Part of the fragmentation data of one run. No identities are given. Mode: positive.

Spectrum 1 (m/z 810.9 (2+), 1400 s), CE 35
        MZ  Intensity
---------------------
     666.1         17
     680.1         59
     681.1         12
     722.6         16
     736.6        100
     737.7         14
     788.1         19
    1164.6         17
    1165.6         11
    1221.7         13

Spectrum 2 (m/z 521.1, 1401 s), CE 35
        MZ  Intensity
---------------------
     153.1          5
     271.2         44
     272.3         12
     273.1        100
     274.1         10
     297.1          5
     315.2          7
     381.1          8
     485.1          7
     503.1         10

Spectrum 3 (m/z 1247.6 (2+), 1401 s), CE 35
        MZ  Intensity
---------------------
     421.3         45
     439.3         46
     565.3         43
     597.4         65
     601.0         68
     615.3         45
     759.0         55
     777.0         47
     939.2        100
    1101.2         56

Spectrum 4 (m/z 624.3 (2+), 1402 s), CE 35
        MZ  Intensity
---------------------
     413.2         50
     461.1         36
     470.0        100
     543.2         50
     551.2         57
     607.4         92
     763.2         21
     813.2         32
     939.1         34
     959.0         23

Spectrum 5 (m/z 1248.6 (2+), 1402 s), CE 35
        MZ  Intensity
---------------------
     421.4         32
     439.3         36
     583.1         39
     597.4         48
     601.3         41
     741.1         27
     759.2         29
     777.1         44
     939.1        100
    1101.0         45

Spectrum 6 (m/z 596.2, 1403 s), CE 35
        MZ  Intensity
---------------------
     177.2         32
     367.2         15
     385.1         35
     411.0         19
     560.2         14
     561.0        100
     578.5         21

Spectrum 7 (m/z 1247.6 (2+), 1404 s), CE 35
        MZ  Intensity
---------------------
     421.4         40
     439.4         42
     565.2         38
     583.2         28
     597.3         49
     601.1         46
     615.3         45
     758.9         29
     939.0        100
    1101.1         36

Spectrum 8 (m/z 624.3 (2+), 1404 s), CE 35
        MZ  Intensity
---------------------
     380.0         24
     395.3         17
     413.3         48
     461.0         16
     470.1         82
     542.9         29
     551.0         49
     607.3        100
     813.2         21
     939.0         27

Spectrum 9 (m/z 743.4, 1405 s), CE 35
        MZ  Intensity
---------------------
     275.2         20
     303.1         28
     321.1         72
     338.9         74
     357.1         69
     387.0         23
     545.0         26
     563.2         27
     707.4         31
     725.2        100

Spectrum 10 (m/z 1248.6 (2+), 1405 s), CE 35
        MZ  Intensity
---------------------
     421.4         33
     439.3         50
     583.1         33
     597.3         44
     601.0         48
     741.1         27
     759.1         53
     777.0         54
     939.1        100
    1101.1         42

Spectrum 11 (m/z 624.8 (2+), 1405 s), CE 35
        MZ  Intensity
---------------------
     395.3         16
     413.3         57
     461.2         27
     470.3         87
     543.0         38
     551.2         41
     593.3         16
     607.4        100
     608.4         27
     813.2         14

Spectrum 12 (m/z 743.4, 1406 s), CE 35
        MZ  Intensity
---------------------
     275.2         27
     303.1         31
     321.1         52
     338.9         77
     356.7         18
     357.3         55
     545.3         28
     562.9         32
     707.2         32
     725.0        100

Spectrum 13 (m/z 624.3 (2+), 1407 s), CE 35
        MZ  Intensity
---------------------
     395.3         20
     412.8         14
     413.4         44
     470.1         25
     543.0         15
     551.1         12
     593.3         17
     607.3        100
     608.3         14
     813.1         13

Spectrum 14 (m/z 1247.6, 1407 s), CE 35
        MZ  Intensity
---------------------
     439.5         41
     547.4         61
     583.2         39
     597.0         36
     597.6         34
     601.1         57
     741.3         42
     938.9         47
    1101.2        100
    1132.1         33

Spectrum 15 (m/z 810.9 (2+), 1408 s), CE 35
        MZ  Intensity
---------------------
     666.6         10
     680.1         54
     681.1         12
     723.1         10
     736.6        100
     737.6         16
     788.1         14
    1164.6         15
    1165.6         10
    1221.6         11

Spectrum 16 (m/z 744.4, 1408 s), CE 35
        MZ  Intensity
---------------------
     303.1         25
     321.1         53
     338.8         43
     356.7         49
     545.1         26
     563.1         18
     607.5         20
     693.9         27
     707.4         19
     725.0        100

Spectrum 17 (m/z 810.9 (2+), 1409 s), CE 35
        MZ  Intensity
---------------------
     665.9         10
     679.9         35
     680.6         31
     723.1          9
     736.6        100
     737.7         18
     787.9          9
     788.7          9
    1164.6         18
    1165.6         11

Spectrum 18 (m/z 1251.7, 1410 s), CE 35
        MZ  Intensity
---------------------
     423.4         69
     441.3         32
     581.5         50
     582.6         18
     599.2        100
     616.9         51
     760.7         23
    1103.1         35
    1104.2         17
    1105.0         61

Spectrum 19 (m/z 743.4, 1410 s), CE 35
        MZ  Intensity
---------------------
     275.3         25
     303.2         32
     321.2         21
     339.1         20
     527.2         17
     607.7         78
     655.8         36
     693.7        100
     724.9         56
     728.4         40

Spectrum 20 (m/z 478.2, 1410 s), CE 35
        MZ  Intensity
---------------------
     195.1        100
     213.1         12
     231.0         51
     248.9         73
     381.2         16
     407.2         36
     425.0         70
     442.4         15
     443.1         78
     444.1         12

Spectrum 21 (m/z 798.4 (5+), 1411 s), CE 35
        MZ  Intensity
---------------------
     783.5          6
     955.4         14
     961.1         10
     965.4        100
     966.5          9
     968.9          5
     969.9          6
     973.0         62
     973.8         43
     980.1         11

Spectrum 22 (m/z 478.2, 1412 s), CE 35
        MZ  Intensity
---------------------
     195.1        100
     213.0         11
     231.0         41
     249.0         73
     303.2         14
     381.2         15
     407.2         37
     425.1         59
     442.9         84
     444.0         15

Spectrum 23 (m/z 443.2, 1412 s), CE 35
        MZ  Intensity
---------------------
     127.1          6
     195.2          7
     231.1         26
     249.0         58
     292.9          5
     294.9         14
     303.2          5
     381.1          7
     407.3         17
     425.2        100

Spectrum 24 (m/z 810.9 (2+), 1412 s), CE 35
        MZ  Intensity
---------------------
     665.9         15
     666.6         14
     679.8         30
     680.6         30
     722.7         17
     736.6        100
     737.6         21
     787.9         13
    1164.6         24
    1165.6         13

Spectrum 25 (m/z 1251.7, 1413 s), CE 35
        MZ  Intensity
---------------------
     405.5         26
     423.3         44
     441.5         36
     581.4         55
     599.3         75
     617.2         34
    1019.7         59
    1102.9         35
    1104.0         28
    1105.1        100

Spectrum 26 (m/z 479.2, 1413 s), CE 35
        MZ  Intensity
---------------------
     195.1         99
     231.0         43
     249.0         85
     303.2         16
     407.1         34
     424.3         14
     425.1         53
     426.1         16
     442.4         19
     443.0        100

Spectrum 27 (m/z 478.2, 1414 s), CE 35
        MZ  Intensity
---------------------
     195.1        100
     213.0         12
     231.0         43
     249.1         61
     303.2         14
     381.3         16
     407.1         34
     425.1         69
     442.3         16
     443.0         72

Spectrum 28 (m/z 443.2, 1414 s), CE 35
        MZ  Intensity
---------------------
     127.1          6
     195.1          7
     213.2          7
     231.1         29
     249.0         51
     381.3          9
     407.2         18
     425.1        100

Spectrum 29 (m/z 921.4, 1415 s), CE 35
        MZ  Intensity
---------------------
     316.6         35
     339.5         31
     447.3         17
     479.0         31
     587.2         56
     673.0        100
     741.9         97
     848.6         39
     859.1         72
     902.5         31

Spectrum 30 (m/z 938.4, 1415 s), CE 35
        MZ  Intensity
---------------------
     420.6         62
     434.3         52
     478.2         46
     577.4         43
     595.6         42
     631.5         59
     706.6        100
     775.2         89
     835.5         69
     919.4         87

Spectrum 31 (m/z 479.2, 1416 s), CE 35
        MZ  Intensity
---------------------
     195.1         99
     230.9         51
     249.0         76
     303.2         14
     381.1         14
     407.2         34
     424.5         23
     425.2         47
     443.0        100
     444.1         17

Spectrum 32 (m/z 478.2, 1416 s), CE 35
        MZ  Intensity
---------------------
     195.1        100
     231.0         53
     249.0         74
     303.2         15
     381.2         18
     407.1         51
     424.5         19
     425.1         44
     442.5         18
     443.1         77

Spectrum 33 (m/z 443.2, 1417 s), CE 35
        MZ  Intensity
---------------------
     127.2          5
     195.1          6
     213.0          6
     231.1         30
     249.1         71
     295.1          4
     303.1          5
     381.4          9
     407.2         22
     425.1        100

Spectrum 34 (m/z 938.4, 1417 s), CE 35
        MZ  Intensity
---------------------
     419.0         45
     437.3         46
     515.1         74
     599.3         40
     612.8         42
     630.8         95
     645.3         42
     707.2        100
     739.4         36
     811.2         45

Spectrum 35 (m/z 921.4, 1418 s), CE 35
        MZ  Intensity
---------------------
     369.5         31
     393.1         29
     411.1         42
     496.9         26
     598.8         40
     686.8         36
     807.6         20
     810.4        100
     850.3         35

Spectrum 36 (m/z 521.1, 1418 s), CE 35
        MZ  Intensity
---------------------
     195.1         14
     271.1         25
     273.1        100
     297.3         22
     315.1         38
     339.2         18
     381.1         31
     383.2         11
     485.1         31
     503.2         55

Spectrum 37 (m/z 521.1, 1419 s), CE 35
        MZ  Intensity
---------------------
     195.1         14
     271.1         19
     273.1        100
     297.1         22
     315.1         36
     339.1         21
     381.1         30
     383.1         11
     485.0         36
     503.1         62

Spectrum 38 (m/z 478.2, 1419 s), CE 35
        MZ  Intensity
---------------------
     195.2        100
     213.0         10
     231.2         35
     249.0         65
     303.2         12
     321.1          9
     381.1         14
     407.2         42
     425.0         56
     442.9         85

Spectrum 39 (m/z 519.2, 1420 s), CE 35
        MZ  Intensity
---------------------
     271.2        100
     272.2         13
     307.1          5
     433.1          5
     501.1          8

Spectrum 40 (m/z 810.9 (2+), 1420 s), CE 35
        MZ  Intensity
---------------------
     666.1         18
     680.1         60
     681.1          9
     722.7         17
     736.7        100
     737.6         17
     788.2         14
    1065.5          9
    1164.6         17
    1165.6         12

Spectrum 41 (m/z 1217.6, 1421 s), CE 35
        MZ  Intensity
---------------------
     547.5         36
     565.3        100
     601.0         62
     615.1         51
     723.4         66
     741.3         36
     746.9         63
     758.9         41
     776.4         42
     781.6         66

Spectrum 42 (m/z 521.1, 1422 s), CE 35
        MZ  Intensity
---------------------
     195.1         15
     271.1         23
     273.1        100
     297.2         22
     315.1         39
     339.2         21
     381.1         31
     383.2         10
     485.0         38
     503.1         60

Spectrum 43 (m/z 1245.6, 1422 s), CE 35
        MZ  Intensity
---------------------
     419.3         48
     437.4        100
     455.2         37
     595.3         89
     613.2         47
     631.2         86
     775.2         73
     793.1         66
     937.0         91
    1099.0         49

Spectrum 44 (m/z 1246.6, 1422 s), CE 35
        MZ  Intensity
---------------------
     419.3         37
     437.4         59
     455.2         31
     595.3         49
     631.1         63
     775.1         64
     793.1         50
     936.6         38
     937.2        100
    1099.2         40

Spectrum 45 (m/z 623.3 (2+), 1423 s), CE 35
        MZ  Intensity
---------------------
     379.0         24
     469.1        100
     542.0         38
     550.2         35
     599.2         22
     607.4         24
     761.1         36
     775.1         27
     810.9         18
     937.1         36

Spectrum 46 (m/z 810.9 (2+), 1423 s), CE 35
        MZ  Intensity
---------------------
     665.9         20
     666.6         18
     679.9         65
     680.6         61
     736.4         94
     737.1        100
     788.2         36
     793.2         16
    1164.6         36
    1221.6         17

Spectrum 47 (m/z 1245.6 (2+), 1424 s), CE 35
        MZ  Intensity
---------------------
     419.5         32
     437.3         67
     455.3         40
     595.5         47
     631.1         72
     775.1         53
     793.0         61
     937.3        100
    1083.0         37
    1099.1         36

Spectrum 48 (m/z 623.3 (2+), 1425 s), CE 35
        MZ  Intensity
---------------------
     379.2         23
     460.1         26
     469.1        100
     542.0         27
     550.0         38
     599.2         26
     761.1         25
     775.0         27
     811.1         21
     937.1         43

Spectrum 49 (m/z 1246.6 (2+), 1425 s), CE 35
        MZ  Intensity
---------------------
     419.3         31
     437.3         50
     455.2         30
     595.3         41
     631.0         57
     775.1         42
     793.1         52
     937.0        100
    1083.1         31
    1099.2         33

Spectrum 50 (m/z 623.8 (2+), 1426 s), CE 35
        MZ  Intensity
---------------------
     413.3         20
     460.2         20
     469.2        100
     542.2         31
     550.1         57
     599.1         19
     607.3         31
     761.1         16
     775.1         16
     937.0         23

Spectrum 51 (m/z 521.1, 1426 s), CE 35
        MZ  Intensity
---------------------
     195.0         11
     271.2         60
     272.2         16
     273.2        100
     297.2         15
     315.2         30
     339.2         17
     381.2         26
     485.0         29
     503.1         50

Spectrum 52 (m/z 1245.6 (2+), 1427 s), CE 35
        MZ  Intensity
---------------------
     419.4         31
     437.3         62
     595.2         40
     631.1         55
     775.2         53
     793.2         41
     937.0        100
     939.1         22
    1083.0         35
    1099.2         30

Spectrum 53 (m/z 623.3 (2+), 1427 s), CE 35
        MZ  Intensity
---------------------
     396.9         18
     469.1        100
     470.0         22
     542.1         39
     550.0         45
     599.2         28
     761.0         31
     775.0         40
     811.2         23
     937.1         54

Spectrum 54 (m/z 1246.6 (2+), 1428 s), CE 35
        MZ  Intensity
---------------------
     419.4         36
     437.3         59
     595.4         54
     631.2         68
     775.1         67
     793.0         61
     937.1        100
     939.0         37
    1082.9         31
    1099.2         57

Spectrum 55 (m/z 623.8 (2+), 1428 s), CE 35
        MZ  Intensity
---------------------
     395.4         21
     413.3         50
     469.2        100
     542.1         45
     550.1         52
     593.4         18
     607.4         90
     761.2         21
     775.2         28
     937.0         33

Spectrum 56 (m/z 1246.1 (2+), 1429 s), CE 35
        MZ  Intensity
---------------------
     437.3         61
     595.1         37
     613.2         35
     631.1         73
     775.1         88
     793.3         36
     937.2        100
     939.1         39
    1083.0         34
    1099.0         40

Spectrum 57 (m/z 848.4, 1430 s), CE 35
        MZ  Intensity
---------------------
     321.2         11
     339.2         12
     357.3         10
     473.1          9
     551.1         12
     569.2         26
     587.2         42
     605.2        100
     606.2          9
     813.2          9

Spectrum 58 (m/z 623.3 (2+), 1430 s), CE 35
        MZ  Intensity
---------------------
     379.1         25
     411.3         27
     413.0         28
     469.0        100
     542.2         29
     550.2         21
     599.4         22
     607.5         99
     775.0         23
     937.1         37

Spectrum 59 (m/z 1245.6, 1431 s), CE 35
        MZ  Intensity
---------------------
     419.4         46
     437.4         81
     455.1         32
     595.3         40
     631.1         86
     775.1         60
     793.0         52
     937.2        100
     938.8         27
    1083.0         29

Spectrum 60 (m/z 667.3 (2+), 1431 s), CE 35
        MZ  Intensity
---------------------
     407.3         12
     416.1         21
     470.0         15
     504.1         56
     565.3         13
     594.0        100
     594.8         19
     849.1         39
     939.1         11
    1025.2         31

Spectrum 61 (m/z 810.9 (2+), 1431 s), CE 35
        MZ  Intensity
---------------------
     666.1         16
     680.0         58
     680.9          8
     722.4          8
     723.2         10
     736.6        100
     737.6         18
     788.1         14
    1164.7         17
    1165.6         12

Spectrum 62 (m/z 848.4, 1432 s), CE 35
        MZ  Intensity
---------------------
     303.1         12
     321.1         14
     339.0         20
     357.2         11
     473.3         11
     551.0         15
     569.2         20
     587.2         59
     605.2        100
     606.2         10

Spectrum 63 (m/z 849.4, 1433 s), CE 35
        MZ  Intensity
---------------------
     321.1         22
     339.0         17
     357.1         14
     473.2         10
     551.2         13
     569.0         25
     587.1         70
     588.1         17
     605.1        100
     606.1         32

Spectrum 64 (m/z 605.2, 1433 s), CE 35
        MZ  Intensity
---------------------
     207.1         40
     275.2         19
     285.2         19
     303.1         25
     321.2         39
     357.3         36
     395.4         59
     551.0         40
     569.1         67
     587.1        100

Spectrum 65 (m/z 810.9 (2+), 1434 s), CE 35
        MZ  Intensity
---------------------
     666.1         31
     680.1         88
     681.0         13
     722.6         16
     736.3         96
     737.1        100
     788.0         23
     788.8         16
    1164.5         32
    1165.6         20

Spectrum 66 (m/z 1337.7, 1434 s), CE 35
        MZ  Intensity
---------------------
     423.5         15
     441.3         32
     581.4         41
     599.3        100
     617.0         46
     797.1         50
     852.6         26
    1189.3         23
    1191.1         94
    1267.7         18

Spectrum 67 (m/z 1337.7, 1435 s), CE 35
        MZ  Intensity
---------------------
     405.5         21
     423.5         40
     441.4         33
     581.4         29
     599.3         94
     617.0         52
     796.9         25
    1189.0         21
    1190.5        100
    1191.2         66

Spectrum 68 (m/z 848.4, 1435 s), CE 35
        MZ  Intensity
---------------------
     303.3         10
     321.0         18
     339.1         11
     357.1         22
     473.3         10
     551.2         12
     569.1         21
     587.1         56
     605.1        100
     606.2          6

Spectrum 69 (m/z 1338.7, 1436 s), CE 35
        MZ  Intensity
---------------------
     423.4         54
     441.3         59
     581.5         56
     599.3        100
     617.0         52
     635.1         20
     797.1         24
    1190.5         19
    1191.2         97
    1192.1         22

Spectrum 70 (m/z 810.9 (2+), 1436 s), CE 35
        MZ  Intensity
---------------------
     666.1         15
     680.1         46
     722.5          9
     723.1          8
     736.6        100
     737.5         13
     788.6         14
    1065.7          9
    1164.7         16
    1165.6         13

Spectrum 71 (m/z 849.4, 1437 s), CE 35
        MZ  Intensity
---------------------
     275.3         11
     321.2         22
     339.1         17
     357.0         25
     473.1         14
     551.2         17
     569.1         31
     587.2         57
     605.1        100
     606.1         20

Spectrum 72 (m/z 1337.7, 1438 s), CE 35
        MZ  Intensity
---------------------
     405.6         15
     423.3         30
     441.3         28
     581.4         41
     599.3         74
     617.2         41
     635.1         14
     779.2          9
     797.1         28
    1191.1        100

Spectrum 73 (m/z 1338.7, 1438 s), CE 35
        MZ  Intensity
---------------------
     423.5         39
     441.3         39
     581.3         45
     599.4         89
     600.4         14
     617.1         62
     797.0         27
     853.1         13
    1191.1        100
    1192.1         15

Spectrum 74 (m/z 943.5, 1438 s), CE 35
        MZ  Intensity
---------------------
     423.4         49
     441.3         77
     458.9          6
     581.3         25
     598.8          9
     599.4         63
     605.2         12
     617.0         36
     634.9          7
     797.1        100

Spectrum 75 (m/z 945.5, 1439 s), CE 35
        MZ  Intensity
---------------------
     421.4         77
     439.4         70
     441.2         51
     597.4         62
     599.3         74
     600.3         62
     615.3         64
     617.2         48
     797.2        100
     798.2         65

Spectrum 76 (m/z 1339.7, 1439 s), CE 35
        MZ  Intensity
---------------------
     423.3         27
     441.2         45
     581.4         36
     599.3         84
     600.4         29
     617.0         35
     617.9         19
     797.0         21
    1191.0        100
    1192.2         46

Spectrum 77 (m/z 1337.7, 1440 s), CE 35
        MZ  Intensity
---------------------
     423.2         32
     441.3         31
     581.4         23
     599.2        100
     600.2         10
     617.1         35
     779.1         11
     797.1         16
    1190.6         41
    1191.3         80

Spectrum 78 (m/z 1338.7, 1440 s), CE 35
        MZ  Intensity
---------------------
     423.3         28
     441.4         28
     581.4         37
     599.3        100
     617.0         38
     797.2         20
     853.1         10
    1190.5         31
    1191.2         82
    1192.2         18

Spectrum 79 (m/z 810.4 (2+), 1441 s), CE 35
        MZ  Intensity
---------------------
     665.9         15
     679.9         63
     680.5         55
     722.7         26
     736.4         95
     737.1        100
     788.2         36
    1065.6         16
    1164.6         32
    1165.6         21

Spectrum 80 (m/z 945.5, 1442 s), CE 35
        MZ  Intensity
---------------------
     421.4         51
     439.3         67
     441.3         29
     597.5         44
     599.4         61
     600.3         50
     615.3         48
     617.2         31
     797.2        100
     798.3         54

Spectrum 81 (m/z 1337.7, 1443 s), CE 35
        MZ  Intensity
---------------------
     423.5         28
     441.2         18
     581.4         40
     599.2         59
     617.3         43
     797.3         25
    1188.5         17
    1189.2         31
    1190.3         35
    1191.2        100

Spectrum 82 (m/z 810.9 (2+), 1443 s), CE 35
        MZ  Intensity
---------------------
     666.2         27
     680.1         87
     681.1         25
     722.7         24
     736.4        100
     737.3        100
     788.2         27
    1164.6         27
    1165.6         20
    1221.6         18

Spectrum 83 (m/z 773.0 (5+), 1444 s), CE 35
        MZ  Intensity
---------------------
     753.8         10
     904.9          6
     923.7          5
     929.7         27
     930.5          8
     934.5         11
     937.1          5
     938.1          8
     941.3         46
     942.1        100

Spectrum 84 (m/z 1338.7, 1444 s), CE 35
        MZ  Intensity
---------------------
     423.5         39
     581.5         48
     582.5         21
     599.4         47
     605.2         20
     617.2         27
     853.2         19
    1190.1         34
    1191.1        100
    1192.1         40

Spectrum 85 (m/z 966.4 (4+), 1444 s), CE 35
        MZ  Intensity
---------------------
     919.7         67
     920.5         34
     941.6         34
     951.1         47
    1183.2         29
    1206.2         32
    1207.1         35
    1216.3        100
    1217.1         34
    1254.8         39

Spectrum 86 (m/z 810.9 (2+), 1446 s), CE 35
        MZ  Intensity
---------------------
     666.1         15
     680.1         59
     681.1         13
     722.7         18
     736.7        100
     737.6         22
     788.1         16
    1164.6         20
    1165.6         12
    1221.6          9

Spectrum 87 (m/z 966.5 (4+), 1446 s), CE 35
        MZ  Intensity
---------------------
     919.8         77
     920.6         29
     941.3         32
     942.2         33
    1193.2         23
    1216.0        100
    1217.0         72
    1250.2         21
    1254.8         39
    1255.4         55

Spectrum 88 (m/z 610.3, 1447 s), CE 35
        MZ  Intensity
---------------------
     195.1         19
     365.3         11
     368.3         10
     397.3         94
     398.3         22
     436.1         14
     448.2        100
     449.2         22
     577.4         19
     578.3          9

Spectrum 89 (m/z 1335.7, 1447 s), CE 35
        MZ  Intensity
---------------------
     421.6         37
     423.4         74
     581.5         31
     599.2         55
     617.2         26
    1189.1        100
    1191.0         53
    1204.5         39
    1273.3         33
    1314.9         29

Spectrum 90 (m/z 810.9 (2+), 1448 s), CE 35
        MZ  Intensity
---------------------
     666.0         14
     679.8         37
     680.6         42
     723.2         12
     736.6        100
     737.6         24
     788.0         14
     788.6         12
    1164.6         20
    1165.7         14

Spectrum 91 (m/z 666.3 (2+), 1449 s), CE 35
        MZ  Intensity
---------------------
     249.1         47
     503.1         36
     563.3         35
     585.0         39
     593.1        100
     599.3         55
     647.0         33
     761.2         58
     771.6         41
     847.6         46

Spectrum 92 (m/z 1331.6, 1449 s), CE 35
        MZ  Intensity
---------------------
     775.5         22
     975.4         18
    1023.2        100
    1201.4         34
    1263.6         31
    1267.6         22
    1268.4         73
    1269.6         39
    1294.7         30
    1297.7         29

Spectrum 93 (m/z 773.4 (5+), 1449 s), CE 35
        MZ  Intensity
---------------------
     753.5          8
     905.2          8
     929.6         20
     930.3         12
     935.0          5
     937.5          5
     938.3         10
     941.1         11
     941.9        100

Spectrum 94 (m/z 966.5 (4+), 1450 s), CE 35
        MZ  Intensity
---------------------
     912.7         25
     920.0         43
     920.8         31
     941.4         48
     942.3         44
     950.9         54
    1216.0        100
    1217.1         32
    1254.9         43
    1255.9         28

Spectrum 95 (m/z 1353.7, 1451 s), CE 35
        MZ  Intensity
---------------------
     421.5         32
     439.5         56
     457.3         56
     615.4        100
     810.7         22
     853.2         37
     878.9         24
    1011.4         19
    1207.2         27
    1309.6         26

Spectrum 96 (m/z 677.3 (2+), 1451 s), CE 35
        MZ  Intensity
---------------------
     246.7         12
     335.9          6
     439.3          7
     497.1         10
     505.9          8
     659.5          9
     813.2         25
     837.3          8
     975.1        100
     976.1          7

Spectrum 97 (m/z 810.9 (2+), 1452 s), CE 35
        MZ  Intensity
---------------------
     666.1         20
     680.1         59
     681.1         12
     722.6         17
     736.6        100
     737.5         23
     788.2         18
    1065.5         10
    1164.6         18
    1165.5         10

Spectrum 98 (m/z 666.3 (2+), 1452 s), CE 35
        MZ  Intensity
---------------------
     406.2         12
     415.1         23
     469.1         19
     502.9         45
     563.2         14
     593.1        100
     847.2         39
     848.4         11
     937.2         11
    1023.2         39

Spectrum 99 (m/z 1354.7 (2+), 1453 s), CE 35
        MZ  Intensity
---------------------
     439.4         34
     457.3         52
     579.6         23
     598.5         20
     599.3         23
     615.3        100
     633.2         31
    1207.1         27
    1272.1         22
    1272.8         22

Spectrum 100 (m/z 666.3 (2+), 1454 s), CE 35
        MZ  Intensity
---------------------
     415.2         25
     469.2         40
     503.0         41
     512.1         21
     593.0        100
     593.7         15
     599.3         15
     829.2         14
     847.0         52
    1023.1         44

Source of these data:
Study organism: Glycine max
Mass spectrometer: LTQ-FT (Thermo Fisher Scientific)
Sample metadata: tissue: green seed; organism: Glycine max; cultivar: Tanbakuro
Project: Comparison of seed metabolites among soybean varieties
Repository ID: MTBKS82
